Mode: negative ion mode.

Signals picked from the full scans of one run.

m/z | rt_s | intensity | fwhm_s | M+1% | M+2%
310.783 | 416 | 7.5e0 | 10 | - | -
189.878 | 416 | 7.1e0 | 14 | - | -
1024.381 | 416 | 6.1e0 | 9 | - | -
136.893 | 416 | 6.1e0 | 13 | - | -
145.895 | 417 | 1.2e1 | 7 | - | -
127.873 | 417 | 6.1e0 | 11 | - | -
101.970 | 417 | 4.1e0 | 7 | - | -
180.865 | 419 | 6.1e0 | 8 | - | -
218.827 | 420 | 1.2e1 | 17 | - | -
117.927 | 421 | 1.2e1 | 37 | - | -
188.882 | 422 | 1.3e1 | 5 | - | -
259.812 | 422 | 1.1e1 | 5 | - | -
140.898 | 423 | 2.0e1 | 56 | - | -
190.886 | 423 | 1.2e1 | 9 | - | -
245.813 | 423 | 6.1e0 | 8 | - | -
992.321 | 423 | 5.1e0 | 13 | - | -
175.868 | 423 | 4.1e0 | 9 | - | -
618.238 | 424 | 1.2e1 | 8 | - | -
260.824 | 424 | 1.1e1 | 8 | - | -
319.759 | 425 | 8.1e0 | 8 | - | -
222.826 | 425 | 4.1e0 | 9 | - | -
174.864 | 428 | 1.6e1 | 6 | - | -
301.787 | 428 | 1.2e1 | 8 | - | -
250.942 | 429 | 1.5e1 | 8 | - | -
320.745 | 429 | 1.1e1 | 8 | - | -
103.920 | 429 | 1.0e1 | 31 | - | -
310.779 | 429 | 7.1e0 | 8 | - | -
104.924 | 429 | 4.1e0 | 7 | - | -
973.345 | 429 | 3.0e0 | 10 | - | -
256.822 | 430 | 1.1e1 | 8 | - | -
218.824 | 430 | 9.1e0 | 5 | - | -
585.319 | 431 | 5.1e0 | 9 | - | -
316.741 | 433 | 7.1e0 | 10 | - | -
220.823 | 433 | 6.1e0 | 10 | - | -
200.889 | 434 | 2.0e1 | 10 | - | -
102.948 | 434 | 1.6e1 | 21 | - | -
246.942 | 434 | 1.1e1 | 6 | - | -
145.898 | 435 | 1.2e1 | 9 | - | -
242.850 | 435 | 1.1e1 | 4 | - | -
101.966 | 435 | 1.1e1 | 13 | - | -
875.308 | 435 | 6.1e0 | 10 | - | -
978.348 | 435 | 5.1e0 | 8 | - | -
250.937 | 436 | 1.3e1 | 10 | - | -
306.072 | 436 | 6.1e0 | 9 | - | -
281.806 | 436 | 3.0e0 | 11 | - | -
260.816 | 437 | 1.6e1 | 11 | - | -
184.894 | 437 | 7.1e0 | 8 | - | -
363.712 | 437 | 5.1e0 | 9 | - | -
956.366 | 438 | 3.0e0 | 8 | - | -
304.773 | 440 | 1.8e1 | 9 | - | -
148.898 | 441 | 1.7e1 | 14 | - | -
117.930 | 441 | 1.4e1 | 8 | - | -
174.861 | 441 | 1.4e1 | 26 | - | -
305.788 | 442 | 1.9e1 | 10 | - | -
264.815 | 442 | 1.0e1 | 10 | - | -
476.091 | 442 | 9.1e0 | 8 | - | -
746.358 | 442 | 8.1e0 | 6 | - | -
301.783 | 442 | 6.1e0 | 8 | - | -
100.936 | 444 | 9.1e0 | 9 | - | -
220.831 | 444 | 8.7e0 | 7 | - | -
479.660 | 444 | 3.0e0 | 14 | - | -
145.896 | 445 | 1.4e1 | 10 | - | -
317.773 | 445 | 9.9e0 | 8 | - | -
326.768 | 445 | 5.1e0 | 8 | - | -
250.941 | 446 | 1.3e1 | 18 | - | -
187.890 | 446 | 1.0e1 | 6 | - | -
217.826 | 446 | 9.4e0 | 10 | - | -
314.752 | 446 | 6.9e0 | 11 | - | -
243.857 | 446 | 6.1e0 | 6 | - | -
246.937 | 447 | 1.2e1 | 8 | - | -
202.893 | 447 | 1.1e1 | 9 | - | -
246.857 | 447 | 1.0e1 | 13 | - | -
310.781 | 447 | 9.6e0 | 10 | - | -
361.714 | 447 | 7.5e0 | 10 | - | -
114.936 | 447 | 5.7e0 | 8 | - | -
946.341 | 447 | 4.1e0 | 6 | - | -
101.969 | 448 | 1.1e1 | 8 | - | -
240.859 | 448 | 1.1e1 | 9 | - | -
242.857 | 448 | 8.7e0 | 6 | - | -
186.938 | 448 | 6.1e0 | 7 | - | -
143.894 | 449 | 1.5e1 | 13 | - | -
990.315 | 449 | 8.1e0 | 6 | - | -
401.791 | 450 | 6.1e0 | 6 | - | -
1008.311 | 451 | 7.1e0 | 6 | - | -
200.891 | 452 | 2.0e1 | 6 | - | -
117.924 | 452 | 1.5e1 | 10 | - | -
302.776 | 452 | 1.1e1 | 11 | - | -
318.759 | 452 | 7.1e0 | 12 | - | -
270.866 | 453 | 1.1e1 | 13 | - | -
306.079 | 453 | 5.1e0 | 9 | - | -
145.899 | 454 | 1.2e1 | 6 | - | -
344.857 | 454 | 8.1e0 | 8 | - | -
789.397 | 455 | 9.1e0 | 14 | - | -
104.930 | 455 | 9.1e0 | 8 | - | -
239.813 | 455 | 3.0e0 | 4 | - | -
306.782 | 456 | 1.7e1 | 6 | - | -
302.788 | 456 | 1.6e1 | 10 | - | -
188.879 | 456 | 8.1e0 | 6 | - | -
218.824 | 457 | 8.1e0 | 18 | - | -
114.931 | 457 | 7.1e0 | 20 | - | -
